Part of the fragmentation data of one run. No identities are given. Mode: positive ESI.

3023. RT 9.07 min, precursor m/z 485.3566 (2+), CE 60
M/Z:
440.407; 309.369; 303.864; 221.138; 218.162; 177.112; 154.417; 134.566; 133.086; 120.748; 115.512; 99.583; 92.303; 89.060; 87.045; 85.102; 80.055; 73.066; 73.029; 71.086; 70.117; 69.070
Int.:
3; 3; 3; 4; 3; 5; 3; 3; 43; 3; 3; 3; 13; 100; 19; 15; 3; 4; 33; 20; 3; 3

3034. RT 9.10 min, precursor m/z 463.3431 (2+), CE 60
M/Z:
279.944; 177.112; 133.086; 123.044; 117.091; 92.306; 89.060; 87.045; 85.102; 80.055; 73.066; 73.029; 71.086; 67.055
Int.:
2; 12; 40; 2; 2; 8; 100; 16; 9; 7; 4; 33; 20; 3

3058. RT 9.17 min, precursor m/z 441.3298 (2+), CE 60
M/Z:
177.112; 155.010; 133.086; 119.086; 107.086; 105.071; 98.985; 95.086; 93.071; 92.308; 92.302; 89.060; 87.045; 85.102; 83.086; 81.071; 80.055; 73.066; 73.029; 71.086; 69.071; 67.055
Int.:
14; 53; 46; 9; 13; 9; 100; 27; 13; 6; 11; 95; 16; 13; 8; 13; 9; 4; 30; 26; 15; 12

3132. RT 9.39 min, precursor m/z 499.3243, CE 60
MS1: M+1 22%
M/Z:
499.323; 87.045; 59.050
Int.:
100; 7; 6

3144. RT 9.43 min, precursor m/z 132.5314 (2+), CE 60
M/Z:
140.975; 135.970; 119.958; 118.968; 117.960; 115.964; 112.018; 109.516; 107.013; 100.510; 99.513; 99.006; 98.509; 98.008; 97.512; 97.010; 90.001; 89.504; 89.003; 88.504; 88.005; 59.931
Int.:
6; 25; 6; 23; 74; 14; 4; 13; 10; 38; 5; 7; 6; 98; 9; 13; 7; 6; 100; 5; 13; 8

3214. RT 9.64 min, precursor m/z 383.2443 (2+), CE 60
M/Z:
169.015; 166.985; 157.016; 155.000; 153.993; 143.000; 140.985; 131.000; 128.985; 116.985; 109.102; 105.070; 95.086; 93.070; 91.055; 83.086; 81.071; 79.055; 69.071; 67.055; 57.936; 55.055
Int.:
8; 12; 16; 14; 5; 22; 35; 33; 10; 27; 12; 11; 43; 20; 22; 8; 68; 30; 28; 100; 9; 32

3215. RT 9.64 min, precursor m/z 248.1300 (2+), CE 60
M/Z:
418.110; 352.676; 320.778; 275.393; 180.759; 166.985; 132.996; 110.534; 108.089; 92.304; 91.055; 87.765; 86.903; 83.086; 82.139; 81.071; 79.055; 76.934; 70.235; 67.055; 55.055; 52.774
Int.:
24; 27; 24; 30; 23; 25; 25; 26; 25; 41; 31; 22; 24; 24; 23; 37; 34; 26; 23; 100; 25; 22

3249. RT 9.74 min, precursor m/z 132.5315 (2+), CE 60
M/Z:
140.976; 135.970; 118.968; 117.960; 115.965; 112.018; 109.516; 107.013; 105.070; 100.511; 99.006; 98.509; 98.008; 97.512; 97.010; 91.055; 90.001; 89.504; 89.003; 88.504; 88.005; 59.931
Int.:
5; 22; 24; 71; 14; 4; 11; 8; 8; 37; 7; 6; 100; 6; 15; 7; 8; 6; 95; 5; 14; 7

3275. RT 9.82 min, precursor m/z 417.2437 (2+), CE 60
M/Z:
423.265; 365.222; 319.217; 232.151; 180.630; 180.128; 158.096; 146.096; 145.089; 144.080; 131.073; 130.066; 123.045; 118.065; 92.308; 92.302; 91.055; 87.045; 81.071; 79.055; 67.055; 59.050
Int.:
13; 7; 42; 7; 6; 36; 6; 100; 10; 6; 8; 8; 12; 13; 7; 8; 18; 59; 8; 14; 7; 99

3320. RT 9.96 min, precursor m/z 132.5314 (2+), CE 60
M/Z:
140.976; 135.970; 119.958; 118.968; 117.960; 116.972; 115.964; 109.516; 107.013; 100.510; 99.513; 99.006; 98.509; 98.008; 97.512; 97.010; 90.001; 89.504; 89.003; 88.504; 88.005; 59.931
Int.:
5; 23; 5; 24; 72; 4; 15; 13; 11; 30; 4; 6; 6; 100; 8; 15; 5; 7; 77; 4; 12; 8

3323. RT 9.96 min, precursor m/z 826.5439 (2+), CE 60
M/Z:
826.546; 612.054; 541.563; 520.701; 310.282; 309.279; 283.175; 281.966; 245.225; 207.943; 177.112; 137.059; 133.086; 121.101
Int.:
4; 3; 3; 3; 16; 100; 4; 3; 3; 2; 3; 2; 27; 2

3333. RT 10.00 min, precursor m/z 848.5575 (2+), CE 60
M/Z:
769.087; 761.332; 683.846; 524.454; 489.679; 426.444; 372.999; 360.005; 309.279; 272.949; 222.559; 146.753; 133.086; 129.624
Int.:
4; 4; 4; 4; 4; 4; 3; 4; 100; 3; 3; 3; 17; 2

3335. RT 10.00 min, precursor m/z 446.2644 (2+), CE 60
M/Z:
481.308; 423.265; 319.217; 232.151; 204.138; 203.131; 180.630; 180.128; 172.112; 158.096; 147.100; 146.097; 144.080; 132.081; 131.073; 130.065; 118.065; 105.071; 92.304; 91.059; 87.045; 73.048
Int.:
11; 6; 37; 19; 22; 13; 16; 64; 12; 7; 7; 100; 6; 8; 6; 7; 18; 5; 5; 6; 51; 7

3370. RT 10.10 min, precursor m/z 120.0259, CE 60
M/Z:
92.050; 91.055; 79.022
Int.:
25; 100; 51

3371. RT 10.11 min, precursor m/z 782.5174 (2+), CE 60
M/Z:
1472.196; 935.705; 402.043; 398.127; 310.283; 309.279; 287.147; 278.747; 239.150; 190.374; 168.069; 133.086; 111.044; 109.101
Int.:
4; 4; 4; 4; 6; 100; 3; 3; 4; 3; 3; 18; 3; 2

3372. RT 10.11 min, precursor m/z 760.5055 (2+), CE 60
M/Z:
1057.087; 727.147; 431.768; 387.627; 310.283; 309.279; 184.074; 177.112; 155.071; 133.086; 125.000; 111.044
Int.:
3; 4; 4; 4; 5; 100; 5; 6; 3; 25; 3; 7

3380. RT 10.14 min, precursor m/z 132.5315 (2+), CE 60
M/Z:
140.976; 135.970; 118.968; 117.960; 116.972; 115.964; 112.018; 109.516; 107.013; 100.510; 100.014; 99.006; 98.508; 98.008; 97.512; 97.010; 90.001; 89.503; 89.003; 88.507; 88.005; 59.931
Int.:
4; 21; 21; 68; 4; 13; 3; 12; 11; 30; 3; 7; 7; 100; 8; 13; 4; 5; 84; 4; 11; 7

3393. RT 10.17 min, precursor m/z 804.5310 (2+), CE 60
M/Z:
758.818; 583.300; 458.529; 415.199; 309.279; 229.126; 189.843; 177.112; 133.086
Int.:
7; 5; 5; 5; 100; 4; 3; 4; 10

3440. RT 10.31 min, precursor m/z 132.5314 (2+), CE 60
M/Z:
140.976; 135.970; 119.957; 118.968; 117.960; 116.972; 115.965; 109.516; 107.013; 100.511; 99.007; 98.509; 98.008; 97.512; 97.010; 90.001; 89.504; 89.003; 88.507; 88.504; 88.005; 59.931
Int.:
5; 20; 4; 23; 72; 3; 14; 12; 13; 28; 6; 6; 100; 7; 13; 3; 5; 81; 4; 5; 13; 8

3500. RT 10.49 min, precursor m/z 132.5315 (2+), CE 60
M/Z:
140.975; 135.970; 119.958; 118.968; 117.960; 115.964; 112.018; 109.516; 107.013; 100.511; 99.513; 99.006; 98.509; 98.008; 97.512; 97.010; 90.001; 89.504; 89.003; 88.005; 79.997; 59.931
Int.:
4; 22; 5; 24; 75; 16; 4; 13; 12; 29; 5; 5; 7; 100; 9; 13; 4; 6; 86; 13; 4; 8

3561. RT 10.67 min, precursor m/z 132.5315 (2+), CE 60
M/Z:
140.976; 135.970; 119.957; 118.968; 117.960; 115.965; 109.516; 107.013; 100.511; 99.513; 99.006; 98.509; 98.008; 97.512; 97.010; 90.001; 89.504; 89.003; 88.507; 88.504; 88.005; 59.931
Int.:
4; 20; 5; 20; 64; 12; 16; 12; 33; 4; 7; 6; 100; 9; 14; 6; 6; 81; 4; 5; 11; 6

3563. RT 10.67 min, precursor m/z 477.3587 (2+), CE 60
M/Z:
177.112; 133.086; 117.091; 107.071; 102.068; 92.307; 92.302; 89.060; 87.045; 85.102; 80.055; 73.066; 73.029; 71.086
Int.:
14; 44; 2; 3; 7; 3; 2; 100; 14; 12; 7; 8; 30; 20

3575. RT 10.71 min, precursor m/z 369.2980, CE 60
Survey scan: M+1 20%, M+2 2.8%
M/Z:
369.298; 149.962; 105.070; 95.086; 91.055; 67.055; 63.905; 60.930; 57.022; 55.055
Int.:
100; 3; 3; 3; 3; 4; 2; 2; 2; 4

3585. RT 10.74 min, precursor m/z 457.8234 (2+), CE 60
M/Z:
897.609; 765.526; 721.505; 657.363; 613.344; 569.314; 525.289; 481.260; 177.112; 133.086; 109.101; 95.086; 91.055; 89.060; 87.045; 85.102; 83.086; 81.071; 73.065; 71.086; 69.071; 67.055
Int.:
20; 8; 10; 8; 17; 32; 24; 9; 10; 31; 8; 9; 10; 100; 8; 11; 11; 26; 10; 43; 25; 12

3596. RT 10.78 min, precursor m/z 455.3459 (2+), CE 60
M/Z:
455.352; 389.179; 227.141; 177.112; 150.637; 133.086; 128.974; 105.182; 89.060; 87.045; 81.071; 79.055; 73.029; 71.086; 69.071; 67.055; 64.866; 64.804
Int.:
92; 8; 8; 10; 8; 51; 8; 8; 100; 11; 7; 8; 35; 15; 7; 15; 7; 7

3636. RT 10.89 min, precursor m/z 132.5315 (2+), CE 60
M/Z:
140.975; 135.970; 119.957; 118.968; 117.960; 115.965; 112.018; 109.516; 107.013; 100.511; 99.006; 98.509; 98.008; 97.512; 97.010; 90.001; 89.504; 89.003; 88.507; 88.504; 88.005; 59.931
Int.:
5; 21; 6; 24; 68; 13; 4; 14; 12; 31; 8; 6; 100; 8; 14; 6; 7; 84; 4; 4; 11; 8

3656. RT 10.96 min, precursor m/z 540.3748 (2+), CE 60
M/Z:
782.426; 370.309; 284.267; 283.263; 278.973; 155.071; 151.780; 133.086; 111.044; 99.302; 99.045; 95.086; 92.304; 89.060; 87.045; 85.102; 83.086; 83.050; 81.070
Int.:
2; 2; 14; 100; 2; 4; 2; 18; 3; 2; 10; 9; 9; 34; 16; 4; 3; 3; 10

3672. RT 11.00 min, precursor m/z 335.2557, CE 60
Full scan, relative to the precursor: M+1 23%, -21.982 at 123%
M/Z:
335.255; 263.743; 175.123; 52.078
Int.:
100; 5; 5; 5

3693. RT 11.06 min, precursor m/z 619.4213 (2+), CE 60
M/Z:
850.928; 661.108; 654.913; 492.204; 310.283; 309.279; 133.994; 133.086; 125.060; 121.101; 109.102; 105.069; 100.968; 99.045; 97.102; 95.086; 93.070; 92.306; 91.055; 89.351; 89.060; 87.045
Int.:
4; 4; 4; 4; 7; 100; 3; 19; 4; 4; 6; 3; 5; 23; 5; 16; 18; 7; 7; 3; 43; 19

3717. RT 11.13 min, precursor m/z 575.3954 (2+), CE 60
M/Z:
310.283; 309.279; 279.231; 147.117; 133.086; 121.101; 119.086; 111.045; 109.102; 107.086; 105.070; 99.045; 95.086; 95.050; 93.071; 92.306; 91.055; 89.060; 87.045; 83.086; 83.050; 81.071
Int.:
16; 100; 4; 12; 21; 8; 4; 8; 12; 7; 10; 20; 33; 9; 16; 9; 11; 44; 20; 10; 8; 51

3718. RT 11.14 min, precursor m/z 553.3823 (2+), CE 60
M/Z:
310.282; 309.279; 177.112; 155.070; 133.086; 125.060; 121.101; 111.045; 109.102; 107.086; 99.045; 97.102; 95.086; 93.070; 92.304; 89.060; 87.045; 83.086; 83.050; 81.071; 79.055
Int.:
14; 100; 5; 6; 20; 2; 5; 8; 6; 3; 22; 5; 11; 8; 5; 41; 22; 9; 8; 18; 13

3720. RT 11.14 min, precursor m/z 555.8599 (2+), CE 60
M/Z:
1093.677; 961.601; 917.575; 873.552; 830.439; 829.433; 786.416; 785.413; 609.311; 310.282; 309.279; 133.086; 121.101; 99.045; 95.086; 93.071; 92.306; 89.060; 87.045; 83.086; 81.071; 79.055
Int.:
13; 9; 13; 8; 8; 29; 29; 90; 4; 13; 100; 13; 8; 18; 18; 12; 10; 35; 14; 12; 22; 13

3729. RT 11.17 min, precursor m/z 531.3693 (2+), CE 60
M/Z:
310.281; 309.279; 155.071; 135.117; 133.086; 125.060; 121.102; 111.044; 109.102; 99.045; 97.102; 95.086; 95.050; 93.071; 92.305; 91.055; 89.060; 87.045; 83.086; 83.050; 81.071; 79.055
Int.:
15; 100; 8; 5; 22; 5; 8; 5; 6; 23; 7; 19; 3; 13; 3; 5; 52; 23; 14; 9; 23; 15

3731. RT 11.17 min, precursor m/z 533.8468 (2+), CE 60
M/Z:
1050.656; 1049.652; 917.579; 873.552; 830.529; 829.532; 786.407; 785.414; 742.388; 741.387; 310.281; 309.279; 146.096; 121.102; 99.045; 97.102; 95.086; 93.070; 89.060; 83.086; 81.070; 79.055
Int.:
5; 13; 13; 14; 5; 5; 10; 38; 27; 100; 17; 86; 5; 6; 21; 14; 17; 14; 22; 20; 27; 19

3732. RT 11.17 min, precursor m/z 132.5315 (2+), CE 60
M/Z:
140.976; 135.970; 119.958; 118.968; 117.960; 115.965; 109.516; 107.013; 100.511; 99.006; 98.509; 98.008; 97.512; 97.010; 90.001; 89.504; 89.003; 88.507; 88.503; 88.005; 79.997; 59.931
Int.:
5; 22; 5; 24; 70; 13; 13; 10; 28; 9; 7; 100; 8; 14; 7; 4; 77; 5; 4; 13; 4; 8

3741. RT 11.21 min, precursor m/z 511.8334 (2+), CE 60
M/Z:
1006.625; 1005.631; 742.390; 741.385; 698.363; 697.361; 532.899; 309.280; 133.086; 109.101; 99.045; 95.086; 93.070; 92.306; 89.060; 87.045; 85.102; 83.086; 81.070; 79.055; 73.029; 71.086
Int.:
12; 16; 12; 48; 34; 100; 9; 87; 26; 12; 10; 27; 33; 32; 61; 8; 15; 15; 52; 30; 26; 14

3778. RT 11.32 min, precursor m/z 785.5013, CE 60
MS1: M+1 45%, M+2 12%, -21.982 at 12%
M/Z:
785.502; 736.328; 277.901; 201.997
Int.:
100; 3; 2; 2

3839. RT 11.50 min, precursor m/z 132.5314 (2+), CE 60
M/Z:
140.976; 135.970; 119.958; 118.968; 117.960; 115.964; 112.018; 109.516; 107.013; 100.510; 100.015; 99.513; 99.006; 98.508; 98.008; 97.512; 97.010; 90.001; 89.503; 89.003; 88.005; 59.931
Int.:
5; 22; 4; 24; 68; 13; 5; 13; 10; 36; 4; 4; 8; 7; 100; 7; 14; 9; 8; 95; 13; 8

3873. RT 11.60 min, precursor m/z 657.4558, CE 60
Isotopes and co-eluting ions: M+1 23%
M/Z:
657.454; 193.122; 87.045; 60.978; 54.049
Int.:
100; 5; 8; 4; 4

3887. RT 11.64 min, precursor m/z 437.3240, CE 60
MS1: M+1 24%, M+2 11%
M/Z:
437.324; 337.146; 198.746; 92.305; 75.257; 73.856; 59.042
Int.:
100; 1; 1; 6; 1; 1; 1

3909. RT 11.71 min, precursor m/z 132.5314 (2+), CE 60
M/Z:
140.975; 135.970; 119.957; 118.968; 117.960; 115.964; 112.018; 109.516; 107.013; 101.012; 100.511; 99.006; 98.509; 98.008; 97.512; 97.010; 90.001; 89.503; 89.003; 88.507; 88.005; 59.931
Int.:
5; 20; 5; 27; 76; 16; 4; 13; 8; 4; 34; 6; 8; 93; 8; 14; 7; 7; 100; 8; 13; 9

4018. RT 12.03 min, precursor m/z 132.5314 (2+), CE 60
M/Z:
140.976; 135.970; 119.957; 118.968; 117.960; 116.973; 115.965; 109.516; 107.013; 100.510; 99.513; 99.006; 98.509; 98.008; 97.512; 97.010; 90.001; 89.504; 89.003; 88.507; 88.005; 59.931
Int.:
5; 22; 4; 25; 72; 5; 15; 13; 11; 34; 4; 10; 8; 100; 8; 15; 6; 5; 87; 5; 14; 8

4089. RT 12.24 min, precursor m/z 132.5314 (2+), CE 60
M/Z:
140.976; 135.970; 119.958; 118.968; 117.960; 115.964; 112.019; 109.516; 107.013; 100.511; 99.512; 99.006; 98.509; 98.008; 97.512; 97.010; 90.001; 89.504; 89.003; 88.507; 88.005; 59.931
Int.:
5; 22; 5; 26; 74; 16; 3; 14; 12; 33; 4; 5; 6; 100; 7; 15; 6; 6; 85; 7; 13; 9

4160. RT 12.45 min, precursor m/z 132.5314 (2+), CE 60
M/Z:
140.976; 135.970; 119.957; 118.968; 117.960; 115.965; 112.018; 109.516; 107.013; 100.511; 100.014; 99.007; 98.509; 98.008; 97.512; 97.010; 90.001; 89.003; 88.507; 88.005; 59.931
Int.:
4; 21; 5; 22; 65; 12; 3; 13; 14; 28; 4; 8; 6; 100; 9; 16; 7; 82; 4; 9; 6

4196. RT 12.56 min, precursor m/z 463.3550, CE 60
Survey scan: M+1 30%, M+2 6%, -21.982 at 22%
M/Z:
463.355; 278.241; 204.835; 200.238; 156.992
Int.:
100; 10; 9; 18; 8

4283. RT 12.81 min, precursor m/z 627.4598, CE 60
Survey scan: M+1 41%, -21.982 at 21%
M/Z:
627.458; 469.556; 349.235; 145.709; 140.400; 92.304; 91.736; 88.434; 86.232; 80.794; 58.450; 52.876; 51.425; 50.133
Int.:
100; 10; 12; 9; 9; 54; 9; 8; 8; 9; 8; 11; 8; 8

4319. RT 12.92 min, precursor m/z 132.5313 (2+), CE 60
M/Z:
140.976; 135.970; 118.968; 117.960; 115.965; 112.018; 109.516; 107.013; 100.511; 99.513; 99.007; 98.008; 97.512; 97.010; 92.303; 90.001; 89.504; 89.003; 88.507; 88.005; 73.029; 59.931
Int.:
7; 26; 26; 85; 13; 9; 13; 11; 45; 5; 6; 99; 8; 13; 6; 7; 8; 100; 6; 19; 8; 8

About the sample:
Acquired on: Thermo Q Exactive Orbitrap
Preparation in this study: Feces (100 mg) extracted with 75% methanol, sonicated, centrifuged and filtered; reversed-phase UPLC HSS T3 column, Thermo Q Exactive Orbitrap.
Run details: run type: pooled QC; duration: 2 weeks; chromatography: Reversed phase; ACQUITY UPLC HSS T3 (100 x 2.1mm, 1.8um); material: Feces
Dataset: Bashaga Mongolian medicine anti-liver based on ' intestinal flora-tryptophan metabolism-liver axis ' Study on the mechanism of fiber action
